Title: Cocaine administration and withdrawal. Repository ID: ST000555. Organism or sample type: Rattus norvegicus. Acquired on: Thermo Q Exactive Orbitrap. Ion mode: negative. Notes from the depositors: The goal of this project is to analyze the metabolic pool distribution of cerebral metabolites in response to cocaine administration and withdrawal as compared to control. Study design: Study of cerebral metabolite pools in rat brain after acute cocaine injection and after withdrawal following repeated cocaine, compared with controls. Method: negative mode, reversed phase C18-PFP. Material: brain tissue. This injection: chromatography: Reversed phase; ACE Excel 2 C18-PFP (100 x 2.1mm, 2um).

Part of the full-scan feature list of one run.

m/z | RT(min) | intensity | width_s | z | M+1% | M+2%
118.0 | 0.67 | 5.9e5 | 2 | - | - | -
298.0 | 0.67 | 3.4e5 | 2 | - | - | -
305.1 | 0.67 | 3.1e5 | 2 | 1 | 22 | 17
393.8 | 0.67 | 1.3e5 | 2 | 1 | 33 | -
117.0 | 0.67 | 8.9e4 | 3 | - | - | -
304.1 | 0.67 | 8.9e4 | 2 | - | - | -
275.0 | 0.67 | 5.2e4 | 2 | - | - | -
269.0 | 0.67 | 5.1e4 | 2 | - | - | -
270.0 | 0.67 | 4.1e4 | 3 | - | - | -
332.2 | 0.68 | 2.0e5 | 3 | - | - | -
161.0 | 0.68 | 1.9e5 | 4 | 1 | 14 | 12
268.0 | 0.68 | 9.4e4 | 3 | - | - | -
286.1 | 0.68 | 8.6e4 | 3 | - | - | -
372.1 | 0.68 | 5.9e4 | 3 | - | - | -
435.9 | 0.68 | 5.5e4 | 3 | 1 | 46 | -
400.2 | 0.68 | 4.6e4 | 3 | - | - | -
364.1 | 0.68 | 4.3e4 | 4 | - | - | -
179.0 | 0.68 | 2.4e6 | 2 | 1 | 8 | 3
186.1 | 0.68 | 8.6e5 | 2 | 1 | 14 | -
366.0 | 0.68 | 5.0e5 | 2 | 1 | 16 | 8
359.0 | 0.68 | 4.0e5 | 2 | 1 | 23 | -
185.1 | 0.68 | 3.3e5 | 2 | - | - | -
325.1 | 0.68 | 2.9e5 | 2 | 1 | 19 | 7
119.0 | 0.68 | 2.1e5 | 2 | - | - | -
373.0 | 0.68 | 1.8e5 | 4 | 1 | 24 | -
101.0 | 0.68 | 1.6e5 | 2 | 1 | 14 | -
113.0 | 0.68 | 1.2e5 | 2 | - | - | -
184.1 | 0.68 | 1.1e5 | 2 | - | - | -
143.1 | 0.68 | 9.0e4 | 2 | - | - | -
397.0 | 0.68 | 8.7e4 | 2 | 1 | 30 | -
318.0 | 0.68 | 8.4e4 | 3 | 1 | 25 | -
404.0 | 0.68 | 8.2e4 | 2 | 1 | 39 | -
278.9 | 0.68 | 6.5e4 | 2 | - | - | -
388.0 | 0.68 | 6.1e4 | 2 | - | - | -
93.1 | 0.68 | 5.9e4 | 2 | - | - | -
90.0 | 0.68 | 5.4e4 | 3 | - | - | -
105.1 | 0.68 | 5.3e4 | 2 | - | - | -
358.2 | 0.68 | 5.1e4 | 3 | - | - | -
381.0 | 0.68 | 5.0e4 | 2 | - | - | -
331.1 | 0.68 | 4.9e4 | 2 | - | - | -
